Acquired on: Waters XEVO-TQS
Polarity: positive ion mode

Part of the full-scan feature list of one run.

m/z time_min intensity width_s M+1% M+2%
219.113 4.49 3.9e6 8 - -
217.448 4.49 3.7e6 23 - -
216.616 4.49 3.1e6 10 - -
183.060 4.49 3.0e6 26 - -
198.750 4.49 3.0e6 19 - -
69.899 4.49 2.9e6 9 - -
194.779 4.51 4.5e6 39 - -
269.509 4.51 4.3e6 4 - -
121.582 4.51 3.9e6 13 - -
199.326 4.51 3.6e6 57 - -
139.257 4.51 3.5e6 30 - -
180.435 4.51 3.3e6 24 - -
140.538 4.51 2.8e6 36 - -
112.872 4.51 2.6e6 7 - -
218.793 4.51 2.3e6 8 - -
198.814 4.53 4.3e6 87 - -
141.050 4.53 4.3e6 55 - -
141.114 4.53 3.5e6 54 - -
141.499 4.53 2.8e6 21 - -
73.485 4.53 2.7e6 14 - -
125.681 4.53 2.6e6 7 - -
166.026 4.54 5.0e6 73 - -
97.566 4.54 2.8e6 29 - -
126.001 4.54 2.6e6 8 - -
198.622 4.54 2.6e6 12 - -
96.669 4.54 2.6e6 16 - -
150.464 4.54 2.4e6 17 - -
125.937 4.56 3.6e6 17 - -
144.573 4.56 3.2e6 29 - -
148.799 4.58 3.1e6 31 - -
138.617 4.58 3.0e6 21 - -
183.188 4.58 2.9e6 14 - -
98.398 4.58 2.3e6 14 - -
98.270 4.60 4.0e6 103 - -
165.642 4.60 3.1e6 36 - -
97.053 4.61 4.1e6 73 - -
98.334 4.61 3.4e6 16 - -
141.243 4.61 3.2e6 14 - -
116.202 4.61 3.0e6 32 - -
216.680 4.61 3.0e6 43 - -
113.128 4.61 2.8e6 28 - -
170.957 4.61 2.7e6 9 - -
98.078 4.63 4.2e6 207 - -
144.124 4.63 3.6e6 39 - -
115.818 4.63 2.9e6 13 - -
143.612 4.63 2.8e6 19 - -
166.346 4.63 2.6e6 8 - -
129.011 4.63 2.4e6 9 - -
130.163 4.63 2.0e6 7 - -
139.193 4.65 3.0e6 22 - -
121.198 4.66 2.4e6 10 - -
141.178 4.68 4.3e6 89 - -
279.370 4.68 4.1e6 15 - -
166.730 4.68 3.3e6 39 - -
149.184 4.68 3.0e6 18 - -
136.504 4.70 5.2e6 6 - -
167.243 4.70 4.5e6 63 - -
137.144 4.70 3.8e6 5 - -
137.208 4.70 3.2e6 5 - -
136.824 4.70 3.1e6 9 - -
126.065 4.70 2.7e6 19 - -
200.415 4.70 2.6e6 17 - -
171.085 4.70 2.5e6 13 - -
142.972 4.71 6.4e6 51 - -
141.307 4.71 4.2e6 34 - -
139.257 4.71 3.8e6 9 - -
171.021 4.71 3.4e6 20 - -
151.745 4.71 2.5e6 11 - -
111.847 4.73 3.8e6 16 - -
123.631 4.73 3.6e6 37 - -
97.246 4.73 3.4e6 98 - -
216.616 4.73 3.2e6 10 - -
177.233 4.73 3.1e6 11 - -
84.693 4.73 3.0e6 56 - -
97.182 4.75 4.4e6 59 - -
60.996 4.75 3.5e6 9 - -
115.754 4.75 3.0e6 24 - -
177.425 4.75 2.3e6 7 - -
143.036 4.76 7.4e6 74 - -
140.730 4.76 3.3e6 91 - -
195.484 4.76 3.1e6 22 - -
61.253 4.76 2.8e6 6 - -
171.277 4.76 2.5e6 6 - -
120.877 4.76 2.2e6 6 - -
216.744 4.78 4.8e6 28 - -
85.077 4.78 3.7e6 42 - -
97.630 4.78 3.6e6 148 - -
56.193 4.78 3.5e6 128 - -
60.676 4.78 3.5e6 16 - -
183.060 4.78 2.7e6 17 - -
171.213 4.78 2.4e6 19 - -
150.528 4.80 4.3e6 13 - -
182.996 4.80 3.6e6 11 - -
110.503 4.80 3.5e6 11 - -
61.124 4.80 2.5e6 13 - -
142.780 4.81 6.5e6 81 - -
121.646 4.81 4.2e6 53 - -
142.523 4.81 3.2e6 76 - -
96.669 4.81 3.0e6 11 - -
55.616 4.81 3.0e6 6 - -
